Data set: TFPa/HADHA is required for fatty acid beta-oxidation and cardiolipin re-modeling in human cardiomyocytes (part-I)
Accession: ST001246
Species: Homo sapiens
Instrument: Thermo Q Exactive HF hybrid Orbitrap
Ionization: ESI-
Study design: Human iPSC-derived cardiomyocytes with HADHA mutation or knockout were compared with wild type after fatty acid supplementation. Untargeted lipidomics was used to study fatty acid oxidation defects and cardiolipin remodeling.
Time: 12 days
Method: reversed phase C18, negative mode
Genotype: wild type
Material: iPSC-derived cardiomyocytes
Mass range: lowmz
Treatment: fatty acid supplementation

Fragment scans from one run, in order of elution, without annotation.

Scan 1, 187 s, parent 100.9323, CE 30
100.9324 / 1000
99.9246 / 680

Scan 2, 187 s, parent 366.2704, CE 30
284.2678 / 1000
366.2705 / 236
283.2643 / 105

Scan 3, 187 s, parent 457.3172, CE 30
213.9794 / 1000
365.4630 / 123
207.3435 / 119
243.1304 / 113
104.6744 / 110
314.8471 / 108
82.8554 / 106
104.6575 / 103
100.4855 / 96

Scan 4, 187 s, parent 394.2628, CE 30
215.6224 / 1000
282.2547 / 198
382.5593 / 194
104.2022 / 175

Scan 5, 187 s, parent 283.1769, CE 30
283.2643 / 1000
283.3389 / 11
283.3235 / 6
283.1688 / 6

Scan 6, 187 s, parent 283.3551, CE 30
70.8142 / 1000

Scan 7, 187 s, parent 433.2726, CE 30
283.2652 / 1000
351.2526 / 715
235.0190 / 200
127.0000 / 188

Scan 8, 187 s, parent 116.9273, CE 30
116.9273 / 1000
99.9246 / 225
90.0084 / 14

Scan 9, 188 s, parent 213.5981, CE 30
149.1157 / 1000
148.1124 / 835
147.0999 / 548
92.0494 / 384
146.0968 / 350
142.0040 / 239
93.0527 / 233
142.9958 / 193
136.0427 / 172
141.0007 / 170
157.0148 / 153
138.0383 / 123
158.0069 / 119
137.0455 / 92
150.1191 / 91
156.0116 / 84

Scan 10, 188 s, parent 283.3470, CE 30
70.8141 / 1000

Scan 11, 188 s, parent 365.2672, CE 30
283.2642 / 1000
365.2670 / 223

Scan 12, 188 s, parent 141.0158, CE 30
141.0195 / 1000
127.9637 / 284
98.9545 / 269

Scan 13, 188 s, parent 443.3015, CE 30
215.6503 / 1000
215.6745 / 579
98.4263 / 325
99.6369 / 310
86.7415 / 290
111.1567 / 282
115.0328 / 273
285.3148 / 254

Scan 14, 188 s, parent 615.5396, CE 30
283.2643 / 1000

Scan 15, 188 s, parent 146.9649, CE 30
84.7122 / 1000
82.1932 / 896
97.6721 / 880

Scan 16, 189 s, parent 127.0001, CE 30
73.9420 / 1000
74.5596 / 920
108.0109 / 896
118.6143 / 841
86.2577 / 804

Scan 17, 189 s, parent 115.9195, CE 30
115.9197 / 1000
89.0132 / 703
99.9248 / 225

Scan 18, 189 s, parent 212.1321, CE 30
148.1122 / 1000
146.0966 / 421
141.0005 / 311
92.0493 / 287
156.0116 / 222
136.0426 / 213

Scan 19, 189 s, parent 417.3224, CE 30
279.0866 / 1000
274.9421 / 914
101.0635 / 875

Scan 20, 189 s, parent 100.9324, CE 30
100.9323 / 1000
99.9246 / 839

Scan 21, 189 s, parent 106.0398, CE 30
106.0399 / 1000
103.7840 / 30
97.6049 / 27
90.3162 / 23
77.7247 / 22

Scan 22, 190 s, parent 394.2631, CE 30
213.8784 / 1000
247.5631 / 122
236.5783 / 107

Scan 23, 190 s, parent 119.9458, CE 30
90.1038 / 1000
112.6296 / 924

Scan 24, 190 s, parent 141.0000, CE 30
99.0041 / 1000
114.0087 / 964
77.9510 / 874
130.8491 / 862

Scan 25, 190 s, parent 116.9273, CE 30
116.9272 / 1000
99.9246 / 231
90.0082 / 26

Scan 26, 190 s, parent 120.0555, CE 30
120.0555 / 1000
118.2119 / 55
79.0291 / 55
80.5946 / 51
74.1452 / 46

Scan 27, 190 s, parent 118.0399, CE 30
118.0399 / 1000
91.0289 / 521
100.9248 / 262

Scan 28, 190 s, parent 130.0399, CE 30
130.0396 / 1000
89.0134 / 231
101.1909 / 109
101.5860 / 105

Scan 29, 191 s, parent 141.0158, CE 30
141.0195 / 1000
74.0317 / 608
130.9697 / 497

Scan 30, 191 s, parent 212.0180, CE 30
148.1122 / 1000
146.0966 / 442
92.0493 / 328
141.0005 / 302
136.0425 / 242
156.0118 / 226

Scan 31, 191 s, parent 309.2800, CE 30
309.2801 / 1000
77.3182 / 12

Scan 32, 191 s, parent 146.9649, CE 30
101.6069 / 1000

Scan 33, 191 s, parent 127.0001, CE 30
76.5718 / 1000

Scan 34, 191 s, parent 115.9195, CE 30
115.9197 / 1000
89.0131 / 803
99.9246 / 208

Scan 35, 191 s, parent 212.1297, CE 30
148.1121 / 1000
146.0964 / 443
141.0004 / 297
92.0492 / 281
156.0113 / 204
136.0426 / 187
134.0269 / 63

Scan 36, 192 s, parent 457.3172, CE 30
217.5495 / 1000
152.3346 / 510
91.2739 / 465
424.0423 / 456
76.9096 / 431

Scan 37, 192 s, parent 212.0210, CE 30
148.1121 / 1000
146.0965 / 441
92.0494 / 305
141.0003 / 303
156.0113 / 195
136.0426 / 185
134.0270 / 58

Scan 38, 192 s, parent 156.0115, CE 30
156.0115 / 1000
92.0493 / 414
79.9797 / 18
129.0448 / 15
78.9718 / 12

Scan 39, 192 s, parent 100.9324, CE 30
100.9323 / 1000
89.1371 / 11

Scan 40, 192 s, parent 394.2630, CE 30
354.4326 / 1000
139.9375 / 888
148.0012 / 842

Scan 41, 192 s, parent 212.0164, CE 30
148.1122 / 1000
146.0965 / 425
141.0004 / 316
92.0493 / 276
156.0116 / 208
136.0426 / 200
134.0268 / 59

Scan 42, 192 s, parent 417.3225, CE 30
220.6918 / 1000
82.8602 / 583
120.2509 / 492
103.4925 / 475
312.3538 / 468
90.5852 / 446

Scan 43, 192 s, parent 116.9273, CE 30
116.9271 / 1000
99.9246 / 239
90.0085 / 27
90.8651 / 6

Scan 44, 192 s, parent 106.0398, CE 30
106.0399 / 1000
94.0128 / 32
74.5923 / 28
88.6252 / 24

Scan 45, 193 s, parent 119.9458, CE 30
79.0289 / 1000
110.9727 / 766

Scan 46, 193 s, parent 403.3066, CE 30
403.3119 / 1000
220.6818 / 135
387.2797 / 114
137.0443 / 94
73.7756 / 94
137.4949 / 85
139.1895 / 84

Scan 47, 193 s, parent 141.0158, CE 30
141.0198 / 1000
106.0174 / 612

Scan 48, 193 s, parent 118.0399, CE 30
118.0401 / 1000
91.0288 / 600
100.9249 / 175
110.8663 / 79
85.1072 / 70

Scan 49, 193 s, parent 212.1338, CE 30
148.1122 / 1000
146.0966 / 457
141.0005 / 321
92.0493 / 277
156.0116 / 226
136.0427 / 197
134.0269 / 53

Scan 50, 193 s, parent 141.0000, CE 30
125.0544 / 1000
128.8866 / 853

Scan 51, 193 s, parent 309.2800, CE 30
309.2800 / 1000
77.3179 / 11

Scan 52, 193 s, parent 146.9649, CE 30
88.2125 / 1000
122.6579 / 920
81.2594 / 846
128.7422 / 846
96.9845 / 815

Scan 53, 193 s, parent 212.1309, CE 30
148.1122 / 1000
146.0966 / 423
92.0494 / 259
141.0004 / 244
136.0426 / 189
156.0115 / 185
134.0269 / 49

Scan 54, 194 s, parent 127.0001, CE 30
74.8545 / 1000
123.0616 / 962
88.3963 / 946
89.9706 / 908

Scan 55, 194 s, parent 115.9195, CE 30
115.9196 / 1000
89.0132 / 594
99.9245 / 126

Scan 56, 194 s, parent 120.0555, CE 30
120.0555 / 1000
91.1233 / 57

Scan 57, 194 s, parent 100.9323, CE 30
100.9324 / 1000
98.8830 / 9
83.9299 / 8

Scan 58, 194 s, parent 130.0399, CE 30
130.0399 / 1000
89.0134 / 398
81.6448 / 80

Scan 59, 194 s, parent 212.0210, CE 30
148.1122 / 1000
146.0965 / 433
141.0005 / 278
92.0493 / 274
136.0427 / 209
156.0113 / 201
134.0267 / 52

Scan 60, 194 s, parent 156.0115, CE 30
156.0115 / 1000
92.0493 / 383
129.0442 / 28
79.9796 / 18
78.9721 / 17
75.9244 / 12
72.0975 / 11

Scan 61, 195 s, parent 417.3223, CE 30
219.3642 / 1000
248.8703 / 615
157.5398 / 611
179.8536 / 507
84.5708 / 469
97.8362 / 465
208.2817 / 463
70.8469 / 458
125.5864 / 424

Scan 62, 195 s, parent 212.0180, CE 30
148.1121 / 1000
146.0965 / 469
141.0003 / 308
92.0493 / 297
136.0427 / 236
156.0115 / 220
134.0271 / 66

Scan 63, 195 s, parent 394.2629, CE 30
332.7879 / 1000
180.8216 / 890
340.2240 / 889
266.7388 / 866
201.7686 / 855
288.8445 / 854

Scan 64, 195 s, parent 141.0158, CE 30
141.0193 / 1000
126.6845 / 263

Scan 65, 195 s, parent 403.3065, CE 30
403.3099 / 1000
219.1532 / 227
331.2671 / 118
116.9709 / 86

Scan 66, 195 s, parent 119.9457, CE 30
120.0555 / 1000
120.0194 / 104
119.9461 / 67

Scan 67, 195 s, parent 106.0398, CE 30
106.0399 / 1000
79.9069 / 25
83.1326 / 22

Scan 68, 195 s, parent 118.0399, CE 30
118.0399 / 1000
91.0287 / 429
100.9246 / 190

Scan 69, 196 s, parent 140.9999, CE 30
78.8777 / 1000
83.3368 / 964
131.4731 / 952
93.4972 / 846

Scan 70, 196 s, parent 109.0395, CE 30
109.0395 / 1000
82.0288 / 218
73.5088 / 124

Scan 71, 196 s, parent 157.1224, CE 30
113.9251 / 1000
157.1224 / 723
98.9379 / 337
130.0400 / 64
114.9327 / 49
91.0288 / 26
75.0073 / 23

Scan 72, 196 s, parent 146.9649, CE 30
135.1051 / 1000
145.0367 / 948

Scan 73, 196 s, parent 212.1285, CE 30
148.1122 / 1000
146.0965 / 455
141.0004 / 276
92.0494 / 273
136.0428 / 207
156.0113 / 205

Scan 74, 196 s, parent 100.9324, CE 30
100.9324 / 1000
99.9246 / 712
